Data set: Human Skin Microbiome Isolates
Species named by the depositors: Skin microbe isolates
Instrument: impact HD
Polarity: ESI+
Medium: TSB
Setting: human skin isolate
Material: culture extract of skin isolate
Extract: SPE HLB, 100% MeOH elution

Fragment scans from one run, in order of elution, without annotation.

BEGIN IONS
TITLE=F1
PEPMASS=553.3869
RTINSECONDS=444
550.629 100
551.632 52
313.169 14
553.386 6
123.020 4
551.340 4
314.172 3
298.336 3
253.129 2
END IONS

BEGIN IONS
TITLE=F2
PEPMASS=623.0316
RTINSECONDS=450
540.004 100
623.032 86
477.986 43
558.015 33
475.990 25
393.964 21
413.973 19
455.982 19
415.966 18
331.943 13
END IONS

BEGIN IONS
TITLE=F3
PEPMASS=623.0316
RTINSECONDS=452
540.004 100
623.031 90
558.013 35
477.985 32
475.991 22
455.981 20
393.962 20
413.969 17
331.943 14
415.967 10
END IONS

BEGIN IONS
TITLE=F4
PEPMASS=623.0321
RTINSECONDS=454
540.004 100
623.032 80
477.984 39
558.013 28
393.965 24
475.987 22
455.981 18
413.970 15
415.968 14
331.944 11
END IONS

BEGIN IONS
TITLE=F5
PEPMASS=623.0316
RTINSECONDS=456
540.004 100
623.031 84
558.015 32
477.986 31
393.965 22
475.991 17
455.985 17
413.977 13
415.968 11
331.944 10
END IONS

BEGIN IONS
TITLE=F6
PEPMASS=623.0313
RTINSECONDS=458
540.002 100
623.031 95
477.986 36
558.013 31
475.989 23
393.964 20
455.981 18
413.970 15
415.968 13
351.953 11
END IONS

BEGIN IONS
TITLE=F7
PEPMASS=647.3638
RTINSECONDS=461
647.365 100
347.172 8
226.937 7
132.964 5
158.944 5
441.284 5
645.499 5
645.338 4
237.096 4
240.952 4
END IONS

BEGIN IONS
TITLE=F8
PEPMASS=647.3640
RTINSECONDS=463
647.365 100
158.943 4
172.960 4
226.935 3
645.523 3
645.563 2
645.485 2
291.104 2
645.440 2
132.963 2
END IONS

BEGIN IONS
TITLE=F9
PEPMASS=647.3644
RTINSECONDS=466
647.364 100
158.945 2
226.935 2
347.167 2
90.950 2
645.515 2
645.336 1
104.966 1
441.286 1
608.419 1
END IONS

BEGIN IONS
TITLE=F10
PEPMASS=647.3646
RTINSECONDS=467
647.364 100
608.415 4
645.497 2
226.935 2
158.942 2
132.967 2
442.290 2
609.420 1
240.955 1
221.096 1
END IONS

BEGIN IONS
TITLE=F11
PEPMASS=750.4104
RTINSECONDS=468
709.382 100
711.383 53
710.385 43
712.383 15
88.084 6
685.437 5
750.404 4
226.936 4
240.951 3
158.945 3
END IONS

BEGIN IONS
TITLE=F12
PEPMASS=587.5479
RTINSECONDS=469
587.547 100
519.258 25
520.262 9
158.944 6
104.967 4
184.869 3
497.273 3
585.317 3
176.994 3
197.060 3
END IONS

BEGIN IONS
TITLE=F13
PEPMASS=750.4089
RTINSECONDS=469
709.382 100
710.385 51
711.382 51
712.384 19
88.085 9
226.936 4
685.434 4
713.381 4
437.190 4
240.952 3
END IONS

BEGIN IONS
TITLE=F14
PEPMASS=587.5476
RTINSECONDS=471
587.547 100
519.259 21
520.263 10
585.443 4
437.186 4
158.943 4
184.873 3
123.019 3
90.949 3
209.060 3
END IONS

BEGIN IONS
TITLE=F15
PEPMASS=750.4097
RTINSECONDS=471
709.382 100
711.382 53
710.386 51
712.383 24
693.351 5
88.085 5
685.435 4
226.936 4
713.389 3
158.942 3
END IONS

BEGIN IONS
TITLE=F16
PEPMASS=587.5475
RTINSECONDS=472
587.548 100
519.256 31
520.265 10
585.444 8
474.310 5
158.941 5
184.871 5
585.493 4
418.245 4
585.305 4
END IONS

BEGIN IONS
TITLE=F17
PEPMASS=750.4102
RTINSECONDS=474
709.382 100
711.381 54
710.385 50
712.383 21
713.391 3
88.085 3
685.436 3
240.951 2
750.416 2
226.937 2
END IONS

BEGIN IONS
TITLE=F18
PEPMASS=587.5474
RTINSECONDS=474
587.547 100
519.260 38
520.265 13
585.443 9
474.309 7
158.943 7
123.019 5
585.531 4
226.935 4
90.950 3
END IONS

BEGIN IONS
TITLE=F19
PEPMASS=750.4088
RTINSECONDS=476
709.383 100
711.381 59
710.385 53
712.387 17
88.085 5
713.387 4
226.935 3
685.435 3
693.346 3
695.348 3
END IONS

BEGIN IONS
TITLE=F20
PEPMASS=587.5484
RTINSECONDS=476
587.548 100
519.259 37
585.448 22
520.266 19
107.941 6
474.311 4
585.526 4
585.338 3
585.402 3
529.436 3
END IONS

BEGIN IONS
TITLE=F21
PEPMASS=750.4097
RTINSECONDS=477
709.383 100
711.383 71
710.387 58
712.387 20
685.437 6
693.356 5
88.085 4
713.384 4
158.942 3
695.351 3
END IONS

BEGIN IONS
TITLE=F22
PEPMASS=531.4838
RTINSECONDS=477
531.484 100
158.946 10
90.950 6
529.425 6
123.019 5
226.937 4
529.382 4
223.085 3
333.189 3
128.931 3
END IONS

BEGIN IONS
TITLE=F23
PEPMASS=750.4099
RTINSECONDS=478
709.382 100
711.383 52
710.386 45
712.387 23
226.936 4
88.084 4
240.951 3
713.384 3
685.437 3
693.360 3
END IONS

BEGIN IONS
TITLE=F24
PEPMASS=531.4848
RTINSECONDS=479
531.484 100
158.942 9
529.373 7
529.274 6
529.457 4
90.948 3
134.981 3
367.128 3
172.957 3
104.970 3
END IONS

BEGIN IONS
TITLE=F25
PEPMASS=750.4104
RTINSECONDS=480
709.383 100
711.384 62
710.387 52
712.387 24
88.085 6
693.352 5
685.439 4
713.391 3
226.937 3
283.254 2
END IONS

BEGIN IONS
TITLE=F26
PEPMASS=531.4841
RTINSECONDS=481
531.484 100
90.950 19
529.448 11
158.942 10
132.965 8
529.360 7
226.940 6
175.015 5
172.964 5
475.336 5
END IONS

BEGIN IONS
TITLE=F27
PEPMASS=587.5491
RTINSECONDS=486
587.548 100
519.259 56
585.447 32
520.262 19
172.960 7
158.944 7
529.380 7
176.995 4
521.257 4
530.458 4
END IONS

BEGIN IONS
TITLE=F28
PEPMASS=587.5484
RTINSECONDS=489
587.547 100
585.450 53
519.259 38
520.262 14
90.949 7
585.530 5
529.382 5
132.967 4
158.942 4
329.158 3
END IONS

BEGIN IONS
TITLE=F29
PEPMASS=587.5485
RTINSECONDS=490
587.547 100
585.448 51
519.259 32
520.265 14
90.949 6
158.943 5
585.526 4
529.383 4
226.931 4
123.019 3
END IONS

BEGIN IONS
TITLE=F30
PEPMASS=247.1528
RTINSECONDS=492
124.063 100
148.066 25
165.094 10
107.034 9
125.067 6
83.032 5
149.074 3
189.097 2
END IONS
